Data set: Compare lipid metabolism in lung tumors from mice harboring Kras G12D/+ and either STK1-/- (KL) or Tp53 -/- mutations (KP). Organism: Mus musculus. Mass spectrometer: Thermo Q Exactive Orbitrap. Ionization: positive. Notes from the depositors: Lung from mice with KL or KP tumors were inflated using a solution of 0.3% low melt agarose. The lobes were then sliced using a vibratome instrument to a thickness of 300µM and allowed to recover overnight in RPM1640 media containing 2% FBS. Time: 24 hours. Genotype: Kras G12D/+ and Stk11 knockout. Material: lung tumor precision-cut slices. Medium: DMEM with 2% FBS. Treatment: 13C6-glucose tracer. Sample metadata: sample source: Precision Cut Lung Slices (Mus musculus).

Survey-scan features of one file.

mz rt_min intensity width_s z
743.667 12.54 8.4e5 6 -
820.621 12.55 8.7e6 6 1
684.203 12.55 3.6e6 5 1
719.544 12.55 2.2e6 8 -
1462.161 12.55 1.1e6 12 1
551.503 12.55 8.7e5 12 -
780.553 12.55 8.3e5 9 -
825.773 12.56 4.4e6 15 -
1464.174 12.56 4.0e6 7 1
778.575 12.56 3.7e6 5 1
1422.125 12.56 3.5e6 4 1
778.626 12.56 2.0e6 5 -
1513.140 12.56 1.9e6 7 -
1470.088 12.56 1.8e6 4 1
1496.099 12.56 1.2e6 14 1
1436.104 12.56 1.1e6 6 -
713.515 12.56 7.9e5 4 -
633.528 12.57 5.0e6 6 -
561.524 12.57 2.1e6 6 1
1446.126 12.57 1.4e6 10 1
1420.111 12.57 1.0e6 6 1
600.497 12.57 9.0e5 5 -
635.535 12.58 8.7e6 6 1
1404.079 12.58 3.4e6 4 1
745.669 12.58 2.5e6 20 -
1472.142 12.58 2.0e6 5 1
618.508 12.58 1.7e6 6 1
956.806 12.58 1.4e6 10 -
1514.194 12.58 1.2e6 15 1
832.775 12.58 8.9e5 9 -
824.770 12.59 6.8e6 16 -
551.632 12.59 6.5e6 9 -
797.652 12.59 5.4e6 6 1
755.567 12.59 5.3e6 4 1
872.760 12.59 4.2e6 24 -
814.773 12.59 3.5e6 12 -
1466.186 12.59 3.1e6 7 -
975.821 12.59 1.6e6 23 -
661.613 12.59 1.3e6 5 -
1437.107 12.59 1.1e6 5 1
598.491 12.59 9.8e5 3 -
1471.134 12.59 9.0e5 10 -
828.642 12.59 8.7e5 4 -
1454.095 12.59 3.9e6 4 1
1505.118 12.59 1.8e6 4 -
910.822 12.59 1.5e6 10 -
808.621 12.59 1.4e6 4 -
1491.194 12.59 1.2e6 7 -
1521.109 12.59 1.2e6 4 -
535.472 12.59 1.0e6 5 -
924.782 12.59 1.0e6 13 -
840.574 12.59 9.2e5 11 -
598.540 12.59 9.1e5 15 -
575.540 12.60 3.2e6 5 1
674.512 12.60 1.1e6 6 -
540.503 12.61 4.0e6 5 1
1467.192 12.61 2.4e6 5 1
689.514 12.61 1.8e6 6 1
1448.142 12.61 1.6e6 4 1
758.648 12.61 1.1e6 14 -
570.509 12.61 9.3e5 7 -
573.487 12.62 8.2e6 6 1
576.497 12.62 6.7e6 6 1
852.801 12.62 3.3e6 16 1
756.634 12.62 2.6e6 7 1
1492.204 12.62 2.4e6 5 1
924.803 12.62 2.3e6 21 -
773.579 12.62 2.2e6 5 -
552.635 12.62 1.5e6 9 -
594.508 12.62 1.4e6 14 -
908.797 12.62 1.2e6 20 -
957.810 12.62 1.2e6 16 -
711.496 12.62 1.0e6 3 -
1506.122 12.62 8.2e5 3 -
1540.205 12.62 8.1e5 8 -
848.616 12.63 4.3e6 6 1
707.567 12.63 3.9e6 5 1
692.524 12.63 2.1e6 5 1
1536.136 12.63 8.5e5 9 -
1478.095 12.64 1.6e6 6 1
563.540 12.64 1.4e6 6 -
1564.165 12.64 1.3e6 10 -
1542.219 12.64 1.2e6 5 1
1546.119 12.64 1.1e6 8 1
911.826 12.64 1.0e6 17 -
723.511 12.64 8.4e5 2 -
732.590 12.65 6.4e6 13 1
685.435 12.65 1.9e6 5 1
1528.111 12.65 1.7e6 8 -
510.524 12.65 1.0e6 4 -
1325.901 12.65 9.6e5 2 -
1511.124 12.65 9.0e5 8 -
837.547 12.65 7.9e5 19 -
1342.927 12.66 5.6e6 4 1
779.567 12.66 4.7e6 4 -
744.665 12.66 4.0e6 19 -
1552.112 12.66 2.3e6 4 1
607.391 12.66 1.5e6 5 -
1588.166 12.66 1.4e6 4 1
906.791 12.66 4.2e6 21 1
647.503 12.66 1.6e6 6 -
925.805 12.66 1.5e6 24 -
757.585 12.67 6.4e6 5 1
835.668 12.67 4.2e6 6 1
524.540 12.67 3.6e6 5 1
798.540 12.67 2.8e6 6 1
703.574 12.67 1.4e6 13 -
1548.187 12.67 1.2e6 8 1
650.513 12.67 1.1e6 5 -
813.547 12.67 1.0e6 23 -
734.605 12.68 8.1e6 7 1
548.540 12.68 8.1e6 5 1
566.550 12.68 7.9e6 4 1
1508.199 12.68 3.4e6 5 1
668.524 12.68 2.9e6 6 1
1558.212 12.68 2.9e6 7 1
721.559 12.68 2.4e6 7 -
1574.211 12.68 2.1e6 5 1
1500.174 12.68 1.2e6 8 -
665.514 12.69 4.1e6 5 1
1538.152 12.69 3.0e6 5 1
615.498 12.69 2.7e6 5 1
1541.168 12.69 1.9e6 10 -
1529.115 12.69 1.8e6 8 -
634.531 12.69 1.5e6 5 -
597.487 12.69 1.4e6 13 -
1583.218 12.69 1.4e6 9 -
690.505 12.69 1.0e6 7 -
1466.149 12.69 8.8e5 4 1
772.634 12.70 5.8e6 5 -
723.564 12.70 2.3e6 6 1
787.683 12.70 1.6e6 5 1
687.495 12.70 1.4e6 5 -
648.507 12.70 1.1e6 5 -
936.750 12.70 9.7e5 12 1
691.622 12.70 9.6e5 12 -
1134.787 12.70 8.9e5 8 1
775.644 12.71 7.1e6 5 -
824.616 12.71 6.7e6 6 1
776.647 12.71 6.1e6 6 -
777.650 12.71 5.9e6 7 1
770.626 12.71 5.5e6 7 -
720.556 12.71 4.9e6 6 -
791.698 12.71 2.4e6 5 -
1501.179 12.71 8.0e5 5 -
774.641 12.72 7.1e6 6 -
773.638 12.72 5.4e6 6 -
1482.180 12.72 2.4e6 8 1
781.664 12.72 2.4e6 6 -
1496.163 12.72 2.0e6 6 1
793.703 12.72 1.9e6 6 -
1530.122 12.72 1.9e6 7 1
783.670 12.72 1.4e6 5 1
1485.193 12.72 9.2e5 5 1
809.586 12.72 8.1e5 12 -
1572.187 12.72 8.0e5 6 1
771.630 12.73 5.2e6 7 -
781.583 12.73 3.5e6 6 -
802.574 12.73 1.8e6 5 -
687.628 12.73 1.7e6 6 1
800.556 12.73 1.7e6 8 1
876.669 12.73 1.5e6 4 1
746.672 12.73 8.2e5 5 -
784.583 12.73 8.3e6 7 1
1514.152 12.73 6.1e6 5 1
774.541 12.73 3.7e6 7 1
1504.111 12.73 3.2e6 5 1
974.817 12.73 2.4e6 23 -
1486.120 12.73 1.2e6 5 -
1582.214 12.73 1.1e6 12 -
792.701 12.73 9.0e5 3 -
1535.222 12.73 8.0e5 5 1
800.616 12.74 7.2e6 7 1
865.641 12.74 1.2e6 12 -
862.631 12.75 5.8e6 14 1
893.832 12.75 3.0e6 18 1
952.823 12.75 2.6e6 20 1
882.754 12.75 2.3e6 20 -
555.477 12.75 2.0e6 5 1
623.503 12.75 1.9e6 5 1
812.543 12.75 1.9e6 27 -
626.513 12.75 1.8e6 5 1
644.524 12.76 4.5e6 5 1
571.553 12.76 3.5e6 4 1
533.506 12.76 3.3e6 5 -
531.499 12.76 2.9e6 4 -
569.546 12.76 2.5e6 5 1
546.549 12.76 2.5e6 5 -
567.539 12.76 2.5e6 5 1
591.498 12.76 2.2e6 7 1
573.559 12.76 2.1e6 5 1
566.474 12.76 1.8e6 4 -
575.566 12.76 1.8e6 4 -
544.493 12.76 1.7e6 7 1
544.542 12.76 1.6e6 6 -
566.536 12.76 1.3e6 4 -
663.495 12.76 1.1e6 4 -
577.573 12.76 1.1e6 5 -
782.667 12.76 1.0e6 6 -
581.586 12.76 9.9e5 3 -
